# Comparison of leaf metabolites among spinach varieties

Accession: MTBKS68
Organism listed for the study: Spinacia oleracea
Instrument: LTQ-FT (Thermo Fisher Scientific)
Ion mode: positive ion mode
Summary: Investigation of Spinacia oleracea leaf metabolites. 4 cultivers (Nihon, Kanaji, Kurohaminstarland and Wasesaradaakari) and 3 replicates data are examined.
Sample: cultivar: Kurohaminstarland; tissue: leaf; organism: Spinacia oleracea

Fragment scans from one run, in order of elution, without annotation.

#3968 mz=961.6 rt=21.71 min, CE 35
309.6[7%];481.6[22%];591.4[38%];816.5[25%];824.1[67%];831.6[19%];838.4[9%];886.5[27%];894.4[42%];938.7[100%]

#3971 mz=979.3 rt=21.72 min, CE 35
339.1[30%];347.4[6%];366.1[10%];373.9[4%];479.1[58%];917.8[100%];920.7[16%];933.3[32%];963.3[52%];966.6[71%]

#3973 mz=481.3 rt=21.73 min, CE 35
303.1[18%];371.2[97%];409.3[2%];427.2[16%];445.1[100%];463.2[28%]

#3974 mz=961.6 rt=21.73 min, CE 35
542.5[57%];767.0[100%];841.0[68%];929.2[46%];945.3[20%]

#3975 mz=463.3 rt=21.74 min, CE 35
283.2[2%];299.3[5%];301.2[62%];303.2[9%];329.3[3%];353.3[2%];409.3[41%];427.2[100%];445.2[27%]

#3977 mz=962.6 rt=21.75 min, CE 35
489.7[32%];574.0[27%];685.1[90%];722.2[47%];750.4[47%];764.2[30%];782.2[24%];799.4[14%];813.0[11%];855.0[67%];868.7[20%];938.4[100%];945.5[19%]

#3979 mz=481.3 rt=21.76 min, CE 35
303.3[20%];371.2[90%];427.3[18%];445.1[100%];463.2[28%]

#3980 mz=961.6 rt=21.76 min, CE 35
326.3[100%];623.3[80%]

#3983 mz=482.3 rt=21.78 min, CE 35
303.3[5%];304.3[12%];371.3[15%];372.3[63%];428.3[27%];446.2[100%];463.4[2%];464.3[30%]

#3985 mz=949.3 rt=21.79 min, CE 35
516.2[43%];647.3[75%];737.5[52%];773.1[60%];817.0[29%];891.6[100%];931.3[21%]

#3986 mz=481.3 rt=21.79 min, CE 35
303.3[19%];371.3[81%];427.3[21%];445.1[100%];463.3[32%]

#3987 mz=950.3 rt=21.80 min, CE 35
344.0[17%];348.2[44%];388.8[43%];480.5[8%];518.3[10%];551.1[47%];628.3[33%];635.7[95%];660.9[47%];706.0[90%];776.6[88%];779.3[63%];781.5[20%];810.2[12%];813.0[57%];846.1[53%];896.3[100%];905.2[96%];910.9[67%];918.1[79%];918.7[68%];932.2[68%]

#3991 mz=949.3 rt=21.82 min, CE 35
315.0[39%];598.9[34%];750.4[23%];773.6[12%];868.8[100%];874.8[33%]

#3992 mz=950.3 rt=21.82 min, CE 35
404.3[19%];441.0[20%];479.3[28%];582.1[10%];593.4[19%];646.7[13%];714.1[11%];742.2[19%];787.7[5%];793.3[24%];808.7[56%];813.2[36%];816.0[18%];821.3[29%];862.3[100%];869.7[82%];875.4[16%];895.1[53%];899.9[43%];918.1[20%];931.6[30%];932.7[11%]

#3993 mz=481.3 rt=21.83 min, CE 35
303.3[17%];319.0[2%];371.3[76%];427.2[15%];445.2[100%];462.7[3%];463.3[29%]

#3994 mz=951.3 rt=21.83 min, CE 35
452.5[26%];479.1[10%];481.1[20%];515.0[18%];677.3[8%];771.1[18%];794.3[34%];829.2[37%];869.7[70%];881.5[78%];907.2[9%];919.1[11%];932.9[100%];935.1[46%]

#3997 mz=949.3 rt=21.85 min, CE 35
539.6[13%];592.5[19%];722.5[20%];753.9[42%];860.5[24%];916.7[100%];931.5[43%]

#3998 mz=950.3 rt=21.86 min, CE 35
310.3[36%];478.8[8%];817.3[35%];852.5[9%];890.0[100%];903.4[37%];904.4[23%];905.5[63%];918.4[33%];932.4[3%];933.3[20%]

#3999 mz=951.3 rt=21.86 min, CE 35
309.3[5%];333.4[9%];393.1[8%];518.9[4%];569.4[5%];595.2[25%];687.3[13%];701.1[29%];709.2[10%];717.0[10%];762.3[25%];782.3[21%];859.3[11%];865.4[8%];897.4[29%];900.5[19%];901.2[11%];902.0[30%];915.4[34%];919.3[5%];933.5[21%];937.7[100%]

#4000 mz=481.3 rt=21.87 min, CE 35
303.3[19%];319.3[3%];371.2[79%];427.4[16%];445.2[100%];463.3[29%]

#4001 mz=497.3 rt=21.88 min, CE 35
265.2[16%];283.1[13%];299.2[4%];301.2[7%];311.2[3%];317.1[5%];319.1[11%];325.3[3%];327.3[4%];335.2[4%];343.3[6%];351.2[13%];363.2[7%];369.2[22%];387.2[41%];389.2[5%];397.3[3%];407.3[17%];425.2[47%];443.2[100%];461.3[59%];479.3[21%]

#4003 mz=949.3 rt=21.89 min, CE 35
332.6[12%];455.2[22%];787.1[100%];869.0[45%];913.2[60%]

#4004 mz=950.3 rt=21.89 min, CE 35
411.4[10%];574.1[25%];574.8[34%];599.9[13%];623.1[13%];646.2[43%];749.4[42%];874.4[100%];917.6[49%]

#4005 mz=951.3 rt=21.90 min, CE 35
293.1[14%];327.4[96%];624.3[86%];644.1[100%];749.6[61%];789.3[30%];839.3[14%];901.4[27%];907.3[8%];915.3[56%]

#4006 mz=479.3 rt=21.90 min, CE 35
299.1[3%];301.3[4%];314.3[4%];317.2[43%];319.2[5%];321.0[4%];327.3[2%];343.3[4%];345.3[4%];361.1[3%];369.1[2%];375.3[3%];383.3[2%];387.2[2%];389.3[6%];407.3[7%];425.1[25%];443.3[100%];461.2[70%]

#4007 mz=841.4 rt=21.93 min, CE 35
315.3[4%];401.3[5%];464.2[11%];490.2[11%];508.3[3%];522.3[26%];603.1[9%];611.1[11%];626.3[22%];629.2[16%];643.2[52%];647.2[69%];652.1[39%];661.2[7%];670.1[7%];679.2[100%];684.2[99%];749.3[3%];791.2[14%];805.2[12%];809.3[100%];823.1[12%]

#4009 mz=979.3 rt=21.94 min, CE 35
362.1[7%];407.7[5%];429.1[4%];509.7[12%];713.5[9%];789.3[26%];803.0[30%];817.2[20%];846.0[4%];847.6[52%];913.8[75%];917.7[54%];922.3[100%];928.8[25%];929.6[45%];935.3[11%];945.6[32%];958.9[22%];961.3[92%];962.2[70%];962.9[36%];966.7[51%]

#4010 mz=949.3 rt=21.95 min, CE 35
409.2[40%];464.9[50%];611.3[40%];733.6[61%];761.7[100%];786.6[44%];826.6[16%];917.6[16%];931.4[34%]

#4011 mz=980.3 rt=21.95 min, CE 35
586.0[6%];804.3[16%];886.8[72%];905.4[37%];929.3[100%];936.3[27%];948.3[43%];965.3[34%];966.2[81%]

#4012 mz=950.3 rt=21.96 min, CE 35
557.3[21%];638.3[10%];902.2[41%];918.1[23%];921.7[100%]

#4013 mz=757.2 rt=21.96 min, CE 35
332.1[13%];347.1[100%];389.1[6%];491.1[3%];509.0[4%];518.2[3%];575.3[3%];728.7[2%];739.1[3%]

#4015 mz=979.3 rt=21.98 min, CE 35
767.6[100%];785.5[75%];817.2[33%];840.4[26%];932.3[35%];961.3[60%]

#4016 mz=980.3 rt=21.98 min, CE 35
346.4[27%];347.3[20%];360.5[14%];389.2[25%];390.0[13%];480.0[16%];511.7[13%];538.4[16%];639.2[16%];696.4[10%];711.3[31%];808.1[66%];816.1[29%];818.0[36%];870.3[15%];882.7[51%];905.5[16%];918.7[76%];920.5[100%];931.0[15%];944.1[11%];962.1[10%]

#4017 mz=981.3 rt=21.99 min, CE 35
579.2[31%];589.0[15%];657.1[6%];787.2[32%];819.5[39%];922.2[53%];924.3[71%];938.1[25%];963.2[100%]

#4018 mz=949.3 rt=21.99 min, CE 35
488.6[25%];494.0[64%];567.7[67%];687.4[56%];724.8[59%];755.2[100%];772.7[83%];919.2[64%];921.2[71%];931.8[27%]

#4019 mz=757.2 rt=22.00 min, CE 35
332.1[13%];347.2[100%];389.2[6%];490.9[2%];518.4[2%];575.1[3%];676.1[2%];739.0[4%]

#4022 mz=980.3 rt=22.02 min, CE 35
333.2[17%];347.0[61%];361.0[13%];389.1[43%];390.2[72%];466.5[43%];480.1[44%];602.1[51%];643.6[47%];644.8[14%];657.0[46%];712.3[31%];714.4[29%];723.4[34%];777.2[100%];785.9[31%];789.7[7%];878.5[32%];933.8[43%];948.4[48%];962.0[21%]

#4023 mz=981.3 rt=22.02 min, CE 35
339.4[14%];340.5[17%];347.9[31%];389.9[18%];556.4[40%];569.2[20%];576.5[32%];611.4[13%];653.3[17%];657.7[26%];700.0[53%];787.4[24%];801.3[50%];819.4[25%];834.1[25%];840.3[14%];877.0[17%];931.3[26%];946.0[14%];949.3[50%];957.3[100%];963.2[14%]

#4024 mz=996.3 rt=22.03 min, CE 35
833.9[38%];869.6[100%];891.4[68%];964.0[24%];973.7[26%]

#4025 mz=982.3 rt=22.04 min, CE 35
473.4[13%];519.0[15%];656.7[54%];752.7[19%];806.5[46%];817.3[41%];820.3[22%];829.5[27%];938.6[41%];939.3[11%];940.5[100%];949.8[50%];964.4[61%]

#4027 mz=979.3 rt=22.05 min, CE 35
479.3[100%]

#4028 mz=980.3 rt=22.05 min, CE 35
347.5[35%];360.1[18%];389.3[25%];390.1[18%];462.5[43%];479.3[35%];624.4[34%];673.4[21%];761.1[35%];780.2[79%];848.7[46%];950.1[80%];963.1[16%];970.9[100%]

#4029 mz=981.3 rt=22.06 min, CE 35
390.1[26%];463.1[20%];468.1[100%];481.3[21%];512.5[32%];655.5[22%];769.3[27%];793.6[17%];802.1[31%];819.0[39%];920.5[8%];945.2[19%];949.2[21%];952.5[32%];963.1[48%]

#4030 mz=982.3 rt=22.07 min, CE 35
396.5[10%];515.3[12%];579.4[29%];581.0[10%];658.8[52%];675.1[12%];721.6[16%];779.6[17%];785.4[23%];805.2[43%];820.2[13%];834.9[39%];857.3[57%];909.0[56%];914.3[17%];930.1[100%];949.7[23%];961.8[49%]

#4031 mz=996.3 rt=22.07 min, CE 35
409.1[4%];506.8[14%];584.8[22%];665.3[13%];747.8[22%];764.1[8%];833.6[15%];860.4[41%];910.6[11%];934.9[52%];952.5[19%];979.9[100%]

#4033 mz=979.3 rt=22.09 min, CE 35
772.3[100%]

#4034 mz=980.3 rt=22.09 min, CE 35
345.1[16%];347.5[28%];479.2[17%];510.3[22%];552.2[4%];641.4[24%];719.1[45%];732.2[33%];782.1[10%];804.0[11%];810.9[22%];829.7[5%];902.4[15%];929.2[35%];930.1[100%];936.4[10%];943.8[46%];947.0[18%];948.2[66%];950.2[20%];960.9[72%];963.7[28%]

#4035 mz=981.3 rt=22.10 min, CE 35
343.3[13%];429.5[39%];461.0[23%];501.9[24%];531.3[16%];553.4[63%];654.9[37%];657.2[36%];700.3[13%];784.0[100%];804.9[14%];807.4[36%];828.3[20%];831.5[42%];849.4[49%];892.4[52%];949.1[90%];963.6[37%]

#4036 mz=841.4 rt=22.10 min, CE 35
401.2[4%];464.3[6%];490.2[6%];508.1[2%];522.2[5%];603.1[4%];611.2[4%];626.2[22%];629.3[6%];643.1[5%];647.2[47%];652.1[31%];670.0[8%];679.2[27%];684.1[32%];791.1[11%];805.1[4%];809.2[100%];823.3[2%]

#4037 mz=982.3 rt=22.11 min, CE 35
355.3[8%];358.9[10%];373.4[30%];440.2[27%];509.4[6%];622.2[7%];625.9[13%];633.2[30%];657.3[25%];774.5[8%];806.4[35%];812.3[76%];826.1[11%];828.3[44%];851.3[49%];874.4[14%];875.1[22%];898.8[100%];910.4[15%];939.7[16%];949.8[23%];950.6[58%]

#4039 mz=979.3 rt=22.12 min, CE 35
662.5[24%];717.2[23%];781.5[10%];802.4[22%];803.2[100%];864.4[38%];918.9[29%];961.4[55%]

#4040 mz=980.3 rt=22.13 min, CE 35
383.1[19%];558.5[12%];599.1[33%];602.4[98%];611.1[24%];613.4[7%];656.4[30%];673.1[48%];734.2[12%];800.0[22%];803.6[24%];818.4[13%];829.9[36%];847.8[15%];851.3[28%];877.5[69%];893.5[41%];914.0[45%];920.9[91%];927.4[100%];962.4[60%]

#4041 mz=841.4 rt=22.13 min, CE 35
401.2[3%];464.2[8%];490.2[5%];522.1[7%];603.2[5%];611.3[2%];626.2[21%];629.2[7%];643.2[5%];647.2[56%];652.2[31%];670.1[6%];679.2[27%];684.1[32%];765.3[3%];773.1[3%];791.2[10%];805.3[3%];809.3[100%]

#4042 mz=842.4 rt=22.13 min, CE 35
465.3[4%];523.2[4%];604.3[4%];612.2[3%];626.2[7%];627.2[17%];630.1[5%];644.3[4%];647.3[13%];648.2[41%];652.2[7%];653.2[25%];670.1[4%];671.0[5%];679.1[5%];680.2[26%];684.4[10%];685.3[24%];792.1[13%];806.2[4%];810.1[100%];824.1[3%]

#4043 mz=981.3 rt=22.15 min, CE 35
475.4[47%];491.8[13%];501.2[53%];522.3[21%];608.2[12%];733.3[28%];769.2[31%];805.1[33%];811.3[100%];818.1[60%];819.2[26%];891.5[33%];943.5[14%]

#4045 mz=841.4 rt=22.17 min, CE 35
401.2[4%];464.3[7%];490.2[4%];508.1[3%];522.2[8%];603.3[5%];611.2[4%];626.2[23%];629.1[7%];643.1[5%];647.2[51%];652.2[34%];669.9[8%];679.2[36%];684.1[32%];765.2[3%];773.3[2%];791.2[11%];805.2[3%];809.1[100%];823.2[2%]

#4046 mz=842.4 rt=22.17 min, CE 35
465.2[4%];491.2[4%];522.3[4%];523.2[4%];612.2[3%];626.3[6%];627.3[18%];630.2[6%];644.2[5%];647.3[12%];648.3[44%];652.3[11%];653.3[22%];671.0[7%];679.1[6%];680.1[28%];684.3[7%];685.2[26%];792.2[10%];806.2[4%];809.6[11%];810.3[100%]

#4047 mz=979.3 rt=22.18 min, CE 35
529.4[28%];651.1[13%];751.8[17%];803.5[23%];817.0[39%];893.3[22%];906.5[26%];907.3[81%];929.6[16%];931.8[12%];935.3[29%];961.2[85%];962.8[100%];965.5[21%]

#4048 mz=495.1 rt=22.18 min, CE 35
333.1[100%]

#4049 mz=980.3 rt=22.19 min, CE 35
424.0[13%];501.4[32%];627.5[10%];641.4[15%];642.3[14%];673.0[38%];676.9[39%];710.1[6%];800.2[30%];810.6[21%];849.2[29%];863.1[24%];933.5[27%];948.3[17%];958.3[100%];962.4[23%]

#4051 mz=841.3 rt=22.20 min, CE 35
401.1[3%];464.2[6%];490.1[6%];507.9[2%];522.2[9%];603.2[5%];611.3[4%];626.3[24%];628.7[2%];629.3[6%];643.2[5%];647.2[57%];652.2[34%];670.0[7%];679.2[36%];683.5[3%];684.1[33%];765.2[3%];773.2[3%];791.2[11%];805.2[3%];809.3[100%]

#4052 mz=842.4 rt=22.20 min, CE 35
465.3[6%];491.2[4%];523.2[6%];604.1[6%];626.2[8%];627.3[21%];630.2[6%];644.2[3%];647.4[14%];648.2[44%];652.2[8%];653.2[32%];671.2[7%];679.2[6%];680.2[33%];684.3[10%];685.2[28%];766.3[3%];792.2[11%];806.0[4%];809.7[20%];810.4[100%]

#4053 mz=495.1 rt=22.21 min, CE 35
333.1[100%]
